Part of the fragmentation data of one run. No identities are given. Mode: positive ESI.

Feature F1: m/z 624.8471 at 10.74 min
156.9893:6 158.9638:42 216.9225:40 218.9188:13 226.9490:36 393.9583:6 416.9867:6 455.9882:11 475.9821:6 476.9847:7 477.9968:6 540.0135:12 558.0160:6 621.8950:7 621.9539:14 622.0337:100 623.0005:6 623.0428:23

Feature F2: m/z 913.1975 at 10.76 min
158.9691:3 167.0548:2 223.0630:3 226.9526:9 286.0167:3 299.0563:8 355.0593:6 356.0692:10 357.0129:2 357.0732:3 358.0632:4 359.0294:4 360.0289:3 361.0280:3 371.0952:2 373.1024:2 429.0883:3 913.1993:100

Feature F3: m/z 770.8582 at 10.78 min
158.9638:16 226.9505:100 227.9577:6 294.9375:8 362.9241:13 430.9109:8

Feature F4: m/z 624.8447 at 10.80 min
158.9632:41 216.8736:6 216.9280:51 218.9210:6 226.9450:55 227.9554:5 282.9835:5 283.2451:6 286.9810:10 331.9563:5 393.9634:5 478.0063:7 540.0133:24 541.0103:10 558.0290:5 621.9131:13 622.0259:100 623.0419:19

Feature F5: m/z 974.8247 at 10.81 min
158.9666:16 226.8969:7 226.9515:100 294.9338:24 362.9290:50 430.9077:92 498.7697:7 498.8462:8 498.8999:56 566.7963:7 566.8891:48 567.9124:8 634.8677:17 702.8683:15 703.8559:6 770.8630:7 836.6571:7 973.1437:36

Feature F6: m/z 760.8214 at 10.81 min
158.9639:34 184.0752:7 200.9504:9 216.9186:34 218.9162:8 226.8930:6 226.9514:100 284.9027:6 314.9887:5 336.9162:6 352.9030:11 354.8938:7 362.9266:15 420.8506:6 420.8918:12 430.9241:5 486.9904:6 488.8733:9

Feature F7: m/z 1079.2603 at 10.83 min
226.9534:11 355.0630:4 356.0688:5 357.0694:5 1077.2699:100 1079.2646:85

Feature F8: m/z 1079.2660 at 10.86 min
355.0663:4 356.0681:5 1077.2632:100 1079.2632:97

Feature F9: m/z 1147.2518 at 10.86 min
467.0994:30 507.0899:13 541.1188:100 542.1181:54 543.1218:38 544.1197:11 581.1129:35 582.1116:27 615.1403:41 616.1375:17 617.1304:19 655.1320:13 656.1361:11 1077.2666:35 1078.2606:51 1079.2661:49 1080.2626:30 1081.2714:13

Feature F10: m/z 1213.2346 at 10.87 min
226.9527:5 433.0829:4 541.1221:17 542.1002:8 543.1127:7 581.1053:6 582.1290:6 583.0988:5 615.1368:6 1077.2628:99 1078.2643:94 1078.9875:6 1079.1260:11 1079.2660:100 1080.0923:5 1080.2708:62 1081.2727:27 1082.2397:9

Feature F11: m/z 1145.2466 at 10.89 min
467.0927:25 468.1003:14 507.0899:14 541.1208:100 542.1191:34 543.1140:29 581.1100:33 582.1112:15 583.1106:10 615.1372:26 616.1429:17 617.1348:12 655.1280:14 1077.2557:44 1078.2648:42 1079.2673:40 1080.2675:25 1081.2563:10

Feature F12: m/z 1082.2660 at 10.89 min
1077.2729:10 1078.2661:55 1079.2629:100 1080.2620:75 1082.2687:22

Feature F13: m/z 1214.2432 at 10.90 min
226.9547:11 464.9107:9 498.9146:7 541.0952:7 541.1281:11 542.1248:8 543.1378:6 581.1245:7 615.1257:7 1077.2708:100 1078.1128:8 1078.2561:93 1079.2771:86 1080.2634:52 1081.2465:27 1082.0298:7 1082.2131:6 1082.2783:11

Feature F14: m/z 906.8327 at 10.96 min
107.9679:5 135.0020:4 158.9582:10 216.9235:5 226.8815:4 226.9508:100 227.9531:10 270.9781:5 294.9360:29 357.0717:6 362.9221:41 430.9107:32 498.8654:4 498.9088:7 566.8223:5 566.8787:5

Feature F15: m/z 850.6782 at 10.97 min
134.9998:9 158.9680:28 216.9182:6 226.9518:37 227.9503:6 270.9659:5 304.9762:8 306.8810:7 352.8917:6 362.9248:6 378.8909:5 430.9183:8 487.0033:5 527.0048:5 624.9251:5 645.5469:6 850.6811:100

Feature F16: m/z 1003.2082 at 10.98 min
158.9390:6 158.9656:20 216.9187:7 226.9497:100 227.9539:8 239.0889:5 249.9108:6 294.9295:12 299.0606:15 362.9320:8 430.9147:24 544.8574:7 662.5952:6 733.0666:6 868.5654:7 869.6387:7 870.6933:6 1003.2214:34

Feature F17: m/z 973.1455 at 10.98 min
158.9526:7 161.0202:8 226.9525:100 237.0771:6 243.9275:6 270.9701:7 294.9336:15 301.2092:7 356.0581:6 362.9172:69 430.9130:63 431.9228:8 498.9052:16 499.9051:7 566.8832:12 568.9115:5 688.6085:6 836.6609:7

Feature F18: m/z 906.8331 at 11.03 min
158.9638:7 216.9261:6 226.8793:4 226.9500:100 227.9553:8 294.9346:18 362.9269:34 430.9142:27 566.8878:6

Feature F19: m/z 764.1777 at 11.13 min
158.9647:9 167.0584:20 216.9220:14 221.0890:6 225.0359:8 226.9499:28 227.0421:8 239.0905:16 240.0937:10 270.9778:7 299.0630:21 300.0598:21 301.0573:16 357.0710:6 358.9838:6 361.0227:11 417.0360:8 764.1752:100

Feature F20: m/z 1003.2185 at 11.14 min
158.9595:25 181.0724:6 216.9046:7 226.9527:46 270.9685:6 294.9424:10 299.0627:7 355.0599:8 357.0714:7 359.0027:7 362.8787:10 362.9280:10 430.9167:20 528.8605:6 868.6406:7 868.6854:11 869.6981:18 1003.2122:100

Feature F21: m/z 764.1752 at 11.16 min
158.9688:30 167.0563:36 216.9165:24 218.9133:10 226.9507:74 239.0960:24 299.0566:24 300.0685:19 301.0208:11 301.0594:18 302.0585:13 357.0597:15 358.0646:11 361.0077:11 362.0290:10 416.0281:11 417.0387:11 764.1785:100

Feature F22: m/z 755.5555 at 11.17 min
149.0391:13 167.0551:45 225.0351:28 226.9494:14 239.0938:48 299.0628:100 300.0664:11 344.9792:15 355.0668:27 359.0299:41 360.0258:21 415.0070:15 415.0314:19 416.0396:12 429.0871:18 503.1106:13 687.5557:14 688.6066:10

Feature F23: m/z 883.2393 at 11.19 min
134.0151:6 135.0067:5 158.9693:4 200.9516:9 216.9187:11 226.9494:16 237.0777:80 238.0361:6 238.0783:47 239.0730:22 240.0706:10 270.9757:19 299.0565:4 311.0959:7 313.0846:5 404.9087:4 430.9216:4 883.2427:100

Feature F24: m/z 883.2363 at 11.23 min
158.9651:5 200.9469:8 216.9150:7 223.0658:6 226.9500:28 237.0777:87 238.0782:59 239.0190:5 239.0768:35 243.9397:6 270.9745:22 311.0839:8 336.9247:5 338.9742:6 362.9193:7 404.9276:6 430.8952:6 883.2399:100

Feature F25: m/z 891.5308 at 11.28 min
133.1460:4 158.9639:85 200.9563:5 226.8791:5 226.9491:100 276.9456:5 294.9533:5 321.2342:5 362.9215:7 404.9047:5 421.8011:4 430.9120:5 601.5242:4

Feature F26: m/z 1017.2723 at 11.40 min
158.9640:10 200.9525:10 226.9521:34 237.0779:23 238.0788:11 239.0857:9 294.9343:10 299.0555:9 300.0572:16 336.9247:11 355.0665:34 356.0738:12 357.0679:17 371.0931:15 429.0696:8 430.9142:13 474.9439:15 1017.2663:100

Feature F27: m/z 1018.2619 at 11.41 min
226.0427:5 226.9502:22 237.0755:15 239.0781:5 270.9784:6 299.0712:7 301.0564:5 355.0614:9 356.0644:8 357.0657:12 359.0118:7 360.0237:8 362.9151:5 371.1041:6 373.1030:5 406.9483:11 431.0907:5 1018.2610:100

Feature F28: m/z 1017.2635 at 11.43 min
223.0614:5 226.9521:10 237.0788:24 238.0852:6 239.0845:6 299.0638:13 301.0452:5 355.0660:21 356.0672:9 357.0609:10 359.0301:14 360.0336:7 361.0161:6 371.1078:7 372.1037:5 429.0921:9 430.0838:5 1017.2637:100

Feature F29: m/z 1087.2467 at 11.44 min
226.9520:27 447.0886:45 467.1089:19 521.1097:80 522.1028:27 523.1075:25 541.1216:83 542.1237:20 543.1314:23 595.1262:28 615.1404:24 1017.2740:91 1018.2645:100 1019.2723:62 1020.2589:59 1021.2423:28 1021.2743:26 1022.2573:23

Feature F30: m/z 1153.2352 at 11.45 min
226.9533:29 270.9759:7 362.9256:17 474.9204:7 540.8954:11 541.1134:6 542.9287:11 678.9161:6 1017.0775:5 1017.2606:86 1018.0778:7 1018.2698:100 1019.1307:10 1019.2722:76 1020.0679:8 1020.2620:50 1021.2784:30 1022.2294:6

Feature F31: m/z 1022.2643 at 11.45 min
158.9560:5 226.9513:9 270.9792:5 1017.2668:6 1018.2624:59 1019.0172:4 1019.2610:100 1020.2729:73

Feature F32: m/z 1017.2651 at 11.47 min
226.9478:10 237.0798:25 238.0797:6 239.0801:6 299.0605:16 301.0620:6 355.0662:19 356.0695:12 357.0690:9 359.0262:13 360.0190:6 371.0973:9 372.0997:9 429.0601:6 429.0875:8 430.0800:7 431.0848:7 1017.2661:100

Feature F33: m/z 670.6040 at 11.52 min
135.0039:12 158.9499:9 200.9543:8 204.0520:5 226.9468:21 230.9789:4 260.9431:6 261.0151:4 267.1500:5 272.0501:5 283.2661:4 311.2497:4 311.2886:11 312.2396:4 312.2940:9 313.3016:5 467.1894:4 670.6057:100

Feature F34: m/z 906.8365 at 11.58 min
158.9556:7 226.9032:6 226.9503:100 227.9487:4 294.9351:12 362.9272:29 364.9378:5 430.9094:25 498.9045:6 566.8852:5

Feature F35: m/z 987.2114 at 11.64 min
158.9664:13 223.0608:12 226.9188:9 226.9509:44 270.9791:8 299.0701:8 301.0546:7 355.0727:28 356.0678:11 357.0580:18 357.0803:15 359.0291:14 360.0320:10 362.9286:15 371.0896:8 375.0691:7 447.9053:7 987.2138:100

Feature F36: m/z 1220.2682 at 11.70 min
467.0953:30 468.0933:16 541.1203:100 542.1251:43 543.1152:35 544.1353:15 615.1425:34 616.1472:17 617.1404:21 655.1339:45 656.1432:25 657.1297:16 729.1504:15 1151.2860:40 1152.2799:34 1153.2865:38 1154.2865:20 1155.2646:16

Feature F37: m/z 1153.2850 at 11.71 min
299.0634:4 355.0672:7 357.0641:5 371.0975:5 373.0833:4 1151.0369:4 1151.2806:85 1153.2793:100

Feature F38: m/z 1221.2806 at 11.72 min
467.1002:26 468.1005:15 541.1194:100 542.1227:54 543.1171:38 544.1056:12 581.1158:11 582.1099:13 615.1366:47 616.1389:21 655.1263:39 656.1365:26 657.1190:13 1151.2643:30 1151.2986:32 1152.2898:34 1153.2898:34 1154.2855:25

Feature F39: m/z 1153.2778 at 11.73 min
226.9477:4 299.0606:5 355.0696:9 356.0593:6 357.0650:4 358.0681:4 359.0244:4 371.0940:4 372.1009:7 373.0954:5 445.1230:4 1151.1123:6 1151.2866:98 1153.2795:100

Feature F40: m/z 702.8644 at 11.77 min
158.9635:23 226.9518:100 294.9424:7 362.9223:10

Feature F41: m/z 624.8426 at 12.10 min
158.9211:6 158.9641:34 200.9442:13 216.8989:17 216.9239:64 218.9146:16 226.9497:65 373.9657:6 455.9582:6 457.9739:7 477.9906:9 539.9937:17 541.0116:7 557.9888:7 621.8714:7 622.0287:100 622.9827:7 623.0273:23

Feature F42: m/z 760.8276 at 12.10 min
132.9840:4 158.9635:22 184.0722:11 200.9543:10 216.9207:65 217.9286:5 218.0731:5 218.9169:13 226.8999:5 226.9505:100 270.9721:9 294.9414:11 352.8834:13 354.9009:5 362.9251:5 420.8877:12 422.8747:5 689.5938:5

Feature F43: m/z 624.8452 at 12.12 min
125.9886:5 158.9609:34 200.9234:5 200.9529:7 216.9218:46 218.9207:10 226.9120:11 226.9520:69 227.9621:6 291.9139:5 393.9648:7 477.9929:12 539.9247:7 539.9977:17 540.9882:5 558.0132:7 622.0265:100 623.0385:16

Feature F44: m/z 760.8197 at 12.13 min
158.9622:19 184.0719:43 200.9511:13 216.9224:62 218.9179:12 226.9514:100 227.9463:4 284.8992:4 294.9405:4 352.8966:22 354.8838:6 362.9134:7 420.8765:5

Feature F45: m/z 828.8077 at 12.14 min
135.0037:9 146.9799:7 158.9629:32 200.9525:17 216.9218:57 218.9180:18 220.9582:6 226.9465:100 227.9618:9 270.9800:8 284.9052:6 294.9439:8 352.9003:37 354.8913:9 362.9283:12 420.8832:14 422.8705:6 430.9024:6

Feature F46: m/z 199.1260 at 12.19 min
98.0998:7 123.0319:6 148.9762:35 150.9465:7 150.9684:16 153.0478:10 158.9707:6 165.0592:5 166.0773:9 169.0452:6 169.0786:17 171.0499:7 171.0976:7 173.0297:6 181.1154:100 182.1111:13 184.1134:10 185.1093:6

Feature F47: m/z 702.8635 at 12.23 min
158.9633:21 226.9511:100 294.9379:5 362.9241:12 430.9145:4

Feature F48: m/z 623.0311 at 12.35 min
274.9224:8 287.9469:11 289.9450:10 331.9534:10 351.9655:9 353.9500:10 393.9641:28 413.9784:24 415.9692:13 455.9919:19 457.9869:13 475.9904:26 477.9908:52 478.9803:9 540.0067:100 541.0037:13 558.0217:33 623.0322:83

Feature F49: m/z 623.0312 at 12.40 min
287.9406:5 289.9423:4 290.9197:6 331.9567:10 351.9645:7 393.9687:22 395.9716:5 413.9728:12 415.9697:13 455.9857:22 457.9832:4 475.9912:23 477.9890:36 478.9890:8 540.0072:100 541.0082:13 558.0125:29 623.0324:79

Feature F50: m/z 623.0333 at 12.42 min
125.9892:8 269.9345:8 287.9495:6 289.9353:10 309.9561:8 331.9540:13 351.9587:13 353.9577:10 393.9688:25 413.9749:15 415.9707:12 455.9863:17 475.9903:27 477.9871:39 540.0056:100 541.0077:11 558.0095:28 623.0316:91

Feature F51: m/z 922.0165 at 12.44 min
226.9529:9 252.8609:4 262.9375:4 288.9073:5 301.1443:7 302.1479:6 446.8581:5 677.9621:5 922.0155:100

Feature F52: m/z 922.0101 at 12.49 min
301.1165:4 301.1476:8 622.0153:3 643.9967:3 677.9792:3 789.9990:3 922.0181:100

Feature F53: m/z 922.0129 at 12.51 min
158.9678:3 187.0638:3 223.0629:3 283.0806:3 288.9186:3 301.1350:15 476.3385:3 510.0284:3 539.7026:3 545.8230:3 622.0051:3 644.0051:4 677.9850:4 760.6630:4 789.9601:4 922.0129:100

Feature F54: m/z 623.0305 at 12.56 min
269.9338:6 289.9411:7 331.9530:13 351.9579:12 373.9602:5 393.9663:23 413.9731:16 415.9738:11 455.9880:24 457.9862:7 475.9893:26 477.9906:36 478.9857:5 540.0059:100 541.0095:11 558.0209:36 559.0127:5 623.0308:87

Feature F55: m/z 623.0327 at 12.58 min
287.9490:5 289.9414:8 329.9562:6 331.9517:13 351.9619:8 353.9560:6 393.9700:24 413.9739:12 415.9747:13 455.9868:19 457.9785:5 475.9937:29 477.9903:38 478.9884:7 540.0065:100 541.0074:10 558.0177:35 623.0311:80

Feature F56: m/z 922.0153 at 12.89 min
301.1440:5 304.8997:1 650.4354:1 677.9913:2 695.9561:1 789.9401:2 790.0168:2 922.0127:100

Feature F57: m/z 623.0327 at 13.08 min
289.9417:8 331.9547:14 333.9496:5 351.9583:9 393.9699:21 413.9770:14 415.9715:15 416.9596:4 455.9863:22 457.9831:7 475.9930:28 477.9875:40 478.9884:7 540.0060:100 541.0110:13 558.0159:35 559.0181:5 623.0326:85

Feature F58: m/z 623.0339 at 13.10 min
287.9480:6 289.9417:7 331.9537:15 351.9595:10 353.9567:5 373.9623:5 393.9695:26 413.9764:16 415.9734:16 455.9888:21 457.9833:8 475.9929:26 477.9896:43 478.9783:5 540.0075:100 541.0088:12 558.0181:35 623.0334:98

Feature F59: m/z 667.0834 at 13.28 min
540.0183:6 622.0308:100 623.0006:12 623.0364:14

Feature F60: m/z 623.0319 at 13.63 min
287.9469:6 289.9445:7 290.9291:5 331.9526:13 351.9619:8 353.9562:5 393.9717:23 413.9765:13 415.9726:15 455.9869:23 457.9848:7 475.9938:26 477.9881:39 478.9879:4 540.0073:100 541.0080:12 558.0182:30 623.0319:92

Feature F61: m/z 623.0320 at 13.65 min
287.9477:5 289.9434:6 331.9521:13 351.9579:10 353.9546:5 373.9652:5 393.9708:24 413.9752:14 415.9710:15 455.9879:21 457.9799:7 475.9951:26 477.9892:40 478.9907:6 540.0051:100 541.0114:14 558.0164:36 623.0319:90

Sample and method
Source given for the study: animalia
Mass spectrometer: maXis
Preparation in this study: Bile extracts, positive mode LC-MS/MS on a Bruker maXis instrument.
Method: positive mode LC-MS/MS, maXis
Material: bile
Data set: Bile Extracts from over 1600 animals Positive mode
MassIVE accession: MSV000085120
